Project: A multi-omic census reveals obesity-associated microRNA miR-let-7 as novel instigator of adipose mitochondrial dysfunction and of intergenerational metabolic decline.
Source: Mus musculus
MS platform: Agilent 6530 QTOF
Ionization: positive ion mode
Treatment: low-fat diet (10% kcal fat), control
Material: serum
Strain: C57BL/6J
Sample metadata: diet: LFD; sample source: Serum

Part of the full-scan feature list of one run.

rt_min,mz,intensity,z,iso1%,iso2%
2.38,152.023,8.9e2,-,-,-
2.38,128.070,8.6e2,-,-,-
2.39,216.045,2.5e3,-,-,-
2.39,127.037,1.4e3,-,-,-
2.39,175.016,1.1e3,-,-,-
2.39,266.029,1.1e3,-,-,-
2.39,198.079,1.1e3,-,-,-
2.39,243.017,8.0e2,-,-,-
2.39,225.052,7.6e2,-,-,-
2.39,233.060,4.2e3,-,-,-
2.39,149.019,3.4e3,-,-,-
2.39,188.050,2.8e3,-,-,-
2.39,199.999,1.3e3,-,-,-
2.39,189.010,1.2e3,-,-,-
2.39,175.020,1.0e3,-,-,-
2.39,154.997,9.3e2,-,-,-
2.39,262.015,8.0e2,-,-,-
2.39,176.097,7.6e2,-,-,-
2.40,147.023,7.8e2,-,-,-
2.40,136.050,3.0e3,-,-,-
2.40,441.297,8.2e2,-,-,-
2.40,185.038,7.0e2,-,-,-
2.41,203.052,2.0e3,-,-,-
2.41,262.166,9.9e2,-,-,-
2.41,140.964,7.3e2,-,-,-
2.42,194.119,9.5e2,-,-,-
2.42,959.964,9.5e2,-,-,-
2.43,156.048,1.3e3,-,-,-
2.43,96.961,8.1e2,-,-,-
2.44,160.078,2.2e3,-,-,-
2.44,167.013,1.5e3,-,-,-
2.44,198.000,7.3e2,-,-,-
2.45,154.971,1.3e3,-,-,-
2.45,224.128,1.2e3,-,-,-
2.45,263.077,8.2e2,-,-,-
2.46,142.961,1.1e3,-,-,-
2.46,419.314,6.9e2,-,-,-
2.47,207.985,1.0e3,-,-,-
2.47,241.154,1.4e3,-,-,-
2.48,259.126,2.3e3,-,-,-
2.48,156.045,1.8e3,-,-,-
2.48,152.027,1.0e3,-,-,-
2.48,98.080,9.5e2,-,-,-
2.49,194.987,7.2e2,-,-,-
2.49,240.034,1.2e3,-,-,-
2.49,146.075,9.3e2,-,-,-
2.49,149.988,9.1e2,-,-,-
2.49,194.119,8.3e2,-,-,-
2.50,101.078,1.2e3,-,-,-
2.50,315.999,3.0e3,-,-,-
2.50,131.069,1.3e3,-,-,-
2.50,139.964,1.2e3,-,-,-
2.50,240.039,1.2e3,-,-,-
2.51,269.178,8.1e2,-,-,-
2.51,195.994,1.0e3,-,-,-
2.53,209.041,1.6e3,-,-,-
2.53,389.134,1.4e3,-,-,-
2.53,180.989,8.4e2,-,-,-
2.53,159.969,8.1e2,-,-,-
2.54,258.095,4.0e3,-,-,-
2.54,145.052,1.3e3,-,-,-
2.54,166.073,8.8e2,-,-,-
2.54,147.067,3.0e3,-,-,-
2.54,183.102,1.0e3,-,-,-
2.54,174.955,7.8e2,-,-,-
2.55,119.071,4.0e3,1,14,-
2.55,103.039,2.8e3,-,-,-
2.55,45.034,1.6e3,-,-,-
2.55,87.044,1.5e3,-,-,-
2.55,235.048,3.4e3,-,-,-
2.55,107.071,7.7e2,-,-,-
2.56,367.152,8.5e2,-,-,-
2.56,131.930,1.3e3,-,-,-
2.56,196.152,8.9e2,-,-,-
2.56,263.073,8.7e2,-,-,-
2.56,205.016,8.6e2,-,-,-
2.56,102.127,7.8e2,-,-,-
2.57,133.088,2.3e3,-,-,-
2.57,263.168,1.8e3,-,-,-
2.57,95.027,1.3e3,-,-,-
2.57,271.089,7.4e2,-,-,-
2.58,227.050,8.0e2,-,-,-
2.59,127.038,6.8e2,-,-,-
2.59,184.986,9.2e2,-,-,-
2.59,181.987,8.0e2,-,-,-
2.60,172.956,1.8e3,-,-,-
2.60,169.047,2.4e3,-,-,-
2.61,230.100,1.0e3,-,-,-
2.61,249.145,9.7e2,-,-,-
2.61,68.994,7.6e2,-,-,-
2.61,142.963,8.3e2,-,-,-
2.62,101.078,1.2e3,-,-,-
2.62,223.992,1.1e3,-,-,-
2.62,194.118,1.0e3,-,-,-
2.62,84.963,8.5e2,-,-,-
2.62,146.076,8.0e2,-,-,-
2.62,180.987,9.1e2,-,-,-
2.63,419.315,9.7e2,-,-,-
2.63,223.989,1.2e3,-,-,-
2.63,257.968,1.1e3,-,-,-
2.63,61.038,9.8e2,-,-,-
2.63,149.986,8.1e2,-,-,-
2.63,186.077,7.7e2,-,-,-
2.64,140.068,2.7e3,-,-,-
2.64,145.048,1.8e3,-,-,-
2.64,136.051,1.7e3,-,-,-
2.64,203.052,1.3e3,-,-,-
2.65,154.967,1.3e3,-,-,-
2.65,180.991,9.6e2,-,-,-
2.65,138.965,7.6e2,-,-,-
2.65,123.055,7.4e2,-,-,-
2.66,124.086,9.5e2,-,-,-
2.66,209.094,7.4e2,-,-,-
2.66,194.118,9.5e2,-,-,-
2.66,90.008,9.0e2,-,-,-
2.66,147.074,8.8e2,-,-,-
2.67,959.956,8.7e2,-,-,-
2.67,123.059,7.6e2,-,-,-
2.67,179.991,3.0e3,-,-,-
2.67,139.963,1.1e3,-,-,-
2.67,224.127,9.3e2,-,-,-
2.68,140.964,1.0e3,-,-,-
2.68,193.930,7.6e2,-,-,-
2.69,81.521,3.4e3,-,-,-
2.69,142.058,1.0e3,-,-,-
2.69,181.989,7.0e2,-,-,-
2.70,61.065,1.5e3,-,-,-
2.70,119.088,7.8e2,-,-,-
2.70,43.055,4.3e3,-,-,-
2.70,84.081,3.5e3,-,-,-
2.71,183.988,1.1e3,-,-,-
2.71,102.090,8.3e2,-,-,-
2.71,103.045,7.7e2,-,-,-
2.71,42.035,2.7e3,-,-,-
2.71,327.190,2.0e3,1,24,-
2.71,142.061,1.3e3,-,-,-
2.72,201.008,8.0e2,-,-,-
2.72,175.084,7.2e2,-,-,-
2.72,290.162,2.9e3,-,-,-
2.72,263.078,1.8e3,-,-,-
2.72,193.097,1.3e3,-,-,-
2.72,159.065,1.1e3,-,-,-
2.72,133.056,9.2e2,-,-,-
2.73,277.026,1.1e3,-,-,-
2.73,239.022,8.6e2,-,-,-
2.73,383.203,8.1e2,-,-,-
2.73,199.082,7.1e2,-,-,-
2.73,943.990,2.4e3,-,-,-
2.73,221.093,1.8e3,-,-,-
2.73,115.059,1.0e3,-,-,-
2.74,417.118,3.2e3,1,28,-
2.74,98.984,2.0e3,-,-,-
2.74,116.070,7.1e2,-,-,-
2.75,142.058,1.3e3,-,-,-
2.75,117.056,1.0e3,-,-,-
2.75,148.077,7.0e2,-,-,-
2.75,204.081,7.1e2,-,-,-
2.76,351.182,1.1e3,-,-,-
2.76,139.967,9.8e2,-,-,-
2.76,186.075,8.3e2,-,-,-
2.77,694.141,1.2e3,-,-,-
2.77,180.990,1.0e3,-,-,-
2.77,131.930,1.4e3,-,-,-
2.77,174.958,7.5e2,-,-,-
2.78,197.997,7.2e2,-,-,-
2.78,146.076,7.1e2,-,-,-
2.78,84.960,1.2e3,-,-,-
2.78,181.988,1.2e3,-,-,-
2.79,195.994,1.4e3,-,-,-
2.79,156.046,9.8e2,-,-,-
2.80,167.012,1.7e3,-,-,-
2.80,60.045,1.0e3,-,-,-
2.81,207.985,8.9e2,-,-,-
2.81,109.076,1.0e3,-,-,-
2.81,186.075,8.2e2,-,-,-
2.81,203.052,7.4e2,-,-,-
2.82,179.990,3.3e3,-,-,-
2.83,924.014,1.9e3,-,-,-
2.83,136.050,1.3e3,-,-,-
2.83,148.098,1.2e3,-,-,-
2.83,102.088,8.5e2,-,-,-
2.83,156.969,7.2e2,-,-,-
2.84,146.074,9.3e2,-,-,-
2.85,144.052,9.4e2,-,-,-
2.85,72.937,7.1e2,-,-,-
2.86,110.010,1.7e3,-,-,-
2.86,136.052,1.3e3,-,-,-
2.86,156.042,1.1e3,-,-,-
2.86,159.967,9.5e2,-,-,-
2.86,68.994,7.5e2,-,-,-
2.87,183.985,8.3e2,-,-,-
2.87,419.313,7.8e2,-,-,-
2.88,223.991,1.2e3,-,-,-
2.88,142.961,1.2e3,-,-,-
2.88,263.079,1.0e3,-,-,-
2.88,207.988,8.8e2,-,-,-
2.88,122.964,1.5e3,-,-,-
2.88,149.986,7.7e2,-,-,-
2.89,97.969,2.9e3,-,-,-
2.89,142.055,7.7e2,-,-,-
2.89,236.939,7.3e2,-,-,-
2.89,180.988,9.3e2,-,-,-
2.90,203.049,1.2e3,-,-,-
2.90,151.095,9.4e2,-,-,-
2.91,203.012,2.2e3,-,-,-
2.91,223.988,1.3e3,-,-,-
2.91,116.068,7.0e2,-,-,-
2.91,186.971,6.9e2,-,-,-
2.91,227.995,3.7e3,-,-,-
2.91,136.054,1.3e3,-,-,-
2.92,87.045,2.6e3,-,-,-
2.92,139.963,1.3e3,-,-,-
2.92,252.995,7.4e2,-,-,-
2.92,140.961,7.0e2,-,-,-
2.92,177.015,6.9e2,-,-,-
2.92,154.968,1.4e3,-,-,-
2.92,124.087,1.3e3,-,-,-
2.93,175.017,8.7e2,-,-,-
2.93,170.997,8.0e2,-,-,-
2.93,201.075,2.5e3,-,-,-
2.93,224.128,1.6e3,-,-,-
2.93,156.041,1.0e3,-,-,-
2.94,186.073,9.4e2,-,-,-
2.94,245.150,8.7e2,-,-,-
2.95,99.044,1.5e3,-,-,-
2.95,101.074,1.4e3,-,-,-
2.95,131.928,1.1e3,-,-,-
2.95,180.991,1.1e3,-,-,-
2.97,924.014,2.1e3,-,-,-
2.97,128.069,7.1e2,-,-,-
2.97,172.958,1.2e3,-,-,-
2.97,223.991,1.1e3,-,-,-
2.97,159.967,1.0e3,-,-,-
2.97,123.056,7.6e2,-,-,-
2.98,61.038,9.5e2,-,-,-
2.98,90.008,9.7e2,-,-,-
2.99,195.997,1.1e3,-,-,-
2.99,263.075,8.9e2,-,-,-
2.99,419.315,8.2e2,-,-,-
2.99,159.971,7.7e2,-,-,-
2.99,257.969,7.4e2,-,-,-
3.00,203.051,9.6e2,-,-,-
3.00,181.986,8.5e2,-,-,-
3.01,279.132,1.6e3,-,-,-
3.01,98.984,1.6e3,-,-,-
3.01,223.995,9.1e2,-,-,-
3.02,279.135,1.6e3,-,-,-
3.02,61.038,8.1e2,-,-,-
3.02,151.095,6.9e2,-,-,-
3.03,307.064,1.8e3,-,-,-
3.03,153.041,4.3e3,-,-,-
3.03,184.985,9.6e2,-,-,-
3.04,253.026,1.2e3,-,-,-
3.04,184.054,7.9e2,-,-,-
3.04,156.044,1.5e3,-,-,-
3.04,207.985,1.2e3,-,-,-
3.04,161.020,9.9e2,-,-,-
3.04,228.046,9.4e2,-,-,-
3.05,90.508,1.2e3,-,-,-
3.05,203.055,8.5e2,-,-,-
3.06,154.968,1.5e3,-,-,-
3.07,183.986,1.1e3,-,-,-
3.07,140.965,7.5e2,-,-,-
3.07,103.039,9.6e2,-,-,-
3.08,131.930,9.4e2,-,-,-
3.09,245.148,8.5e2,-,-,-
3.10,263.081,8.6e2,-,-,-
3.10,152.023,9.3e2,-,-,-
3.11,190.105,1.6e3,-,-,-
3.11,61.036,8.7e2,-,-,-
3.11,172.956,1.5e3,-,-,-
3.13,167.012,1.6e3,-,-,-
3.13,223.991,1.5e3,-,-,-
3.13,152.026,7.0e2,-,-,-
3.14,142.964,9.6e2,-,-,-
3.14,140.962,8.3e2,-,-,-
3.14,186.076,7.8e2,-,-,-
3.14,245.152,7.5e2,-,-,-
3.15,159.972,9.0e2,-,-,-
3.15,60.045,8.2e2,-,-,-
3.15,181.986,7.3e2,-,-,-
3.16,257.967,8.4e2,-,-,-
3.16,184.985,7.6e2,-,-,-
3.16,156.046,1.4e3,-,-,-
3.16,146.074,1.2e3,-,-,-
3.17,193.928,7.4e2,-,-,-
3.18,110.010,1.4e3,-,-,-
3.18,139.965,1.5e3,-,-,-
3.19,172.956,1.3e3,-,-,-
3.19,176.126,1.0e3,-,-,-
3.19,61.039,8.6e2,-,-,-
3.19,143.992,8.0e2,-,-,-
3.19,136.049,1.9e3,-,-,-
3.19,959.966,1.0e3,-,-,-
3.20,234.950,7.1e2,-,-,-
3.20,96.962,6.9e2,-,-,-
3.20,180.990,1.1e3,-,-,-
3.20,144.033,8.8e2,-,-,-
3.20,68.994,8.4e2,-,-,-
3.21,183.987,1.1e3,-,-,-
3.21,152.027,9.2e2,-,-,-
3.21,130.966,8.3e2,-,-,-
3.21,256.010,6.9e2,-,-,-
3.22,128.069,7.0e2,-,-,-
3.23,257.971,8.1e2,-,-,-
3.23,42.034,7.5e2,-,-,-
3.23,160.103,7.3e2,-,-,-
3.24,138.965,8.3e2,-,-,-
3.24,183.986,7.8e2,-,-,-
3.24,223.990,1.5e3,-,-,-
3.24,151.038,9.9e2,-,-,-
3.24,154.971,8.8e2,-,-,-
3.25,146.072,9.7e2,-,-,-
3.26,100.156,7.3e2,-,-,-
3.27,142.961,1.3e3,-,-,-
3.27,197.995,8.0e2,-,-,-
3.29,248.131,3.1e3,-,-,-
3.29,130.008,3.1e3,-,-,-
3.29,130.045,1.0e3,-,-,-
3.29,160.073,9.5e2,-,-,-
3.29,130.968,7.3e2,-,-,-
3.29,655.171,1.9e3,1,37,22
3.29,269.109,8.3e2,-,-,-
3.30,136.051,2.3e3,-,-,-
3.30,328.087,7.2e2,-,-,-
3.30,166.048,2.9e3,-,-,-
3.30,224.128,1.8e3,1,26,-
3.31,69.034,2.7e3,-,-,-
3.31,116.071,8.5e2,-,-,-
3.32,126.054,1.3e3,-,-,-
3.32,108.962,7.0e2,-,-,-
3.33,61.039,7.6e2,-,-,-
3.35,263.074,1.5e3,-,-,-
3.35,102.128,8.1e2,-,-,-
3.35,419.319,7.9e2,-,-,-
3.35,128.070,7.4e2,-,-,-
3.35,245.149,1.6e3,-,-,-
3.35,184.985,1.3e3,-,-,-
3.35,195.994,1.2e3,-,-,-
3.35,149.987,9.4e2,-,-,-
3.35,123.061,8.3e2,-,-,-
3.36,336.072,2.0e3,-,-,-
3.36,298.116,1.4e3,-,-,-
3.36,184.987,8.1e2,-,-,-
3.36,192.066,2.3e3,-,-,-
3.36,231.074,7.5e2,-,-,-
3.37,172.957,1.3e3,-,-,-
3.37,166.073,8.0e2,-,-,-
3.37,437.175,7.3e2,-,-,-
3.37,959.967,8.5e2,-,-,-
3.38,371.193,1.6e3,-,-,-
3.38,90.010,7.7e2,-,-,-
3.39,152.025,1.1e3,-,-,-
3.40,109.076,9.4e2,-,-,-
3.40,203.051,9.1e2,-,-,-
3.40,130.965,9.0e2,-,-,-
3.40,146.078,1.9e3,-,-,-
3.40,156.101,9.9e2,-,-,-
3.40,186.076,8.6e2,-,-,-
3.41,116.976,1.7e3,-,-,-
3.41,103.039,8.4e2,-,-,-
3.41,113.964,7.2e2,-,-,-
3.41,140.962,7.1e2,-,-,-
3.41,158.962,3.6e3,-,-,-
3.42,263.078,1.2e3,-,-,-
3.43,102.127,9.2e2,-,-,-
3.43,100.156,9.1e2,-,-,-
3.43,156.043,2.2e3,-,-,-
3.44,142.961,1.3e3,-,-,-
3.44,257.970,7.7e2,-,-,-
3.45,60.046,9.6e2,-,-,-
3.45,159.966,8.1e2,-,-,-
3.45,154.967,1.3e3,-,-,-
3.45,172.957,1.2e3,-,-,-
3.45,180.987,7.2e2,-,-,-
3.46,173.078,8.8e2,-,-,-
3.46,181.988,7.2e2,-,-,-
3.46,159.003,1.2e3,-,-,-
3.47,110.011,1.3e3,-,-,-
3.47,124.085,1.0e3,-,-,-
3.47,140.961,8.4e2,-,-,-
3.47,204.119,7.2e2,-,-,-
3.47,167.016,1.6e3,-,-,-
3.47,392.169,1.4e3,-,-,-
3.48,527.203,7.3e2,-,-,-
3.48,102.047,7.0e2,-,-,-
3.48,378.132,3.4e3,1,19,-
3.49,386.081,9.6e2,-,-,-
3.50,266.012,3.0e3,-,-,-
3.50,210.050,2.3e3,-,-,-
3.50,265.820,2.1e3,-,-,-
3.50,385.084,1.9e3,-,-,-
3.50,534.188,1.6e3,1,31,-
3.50,79.055,1.6e3,-,-,-
3.50,572.144,1.5e3,-,-,-
3.50,398.222,1.1e3,-,-,-
3.50,407.064,1.1e3,-,-,-
3.50,212.089,9.9e2,-,-,-
3.50,119.075,9.4e2,-,-,-
3.50,282.052,7.1e2,-,-,-
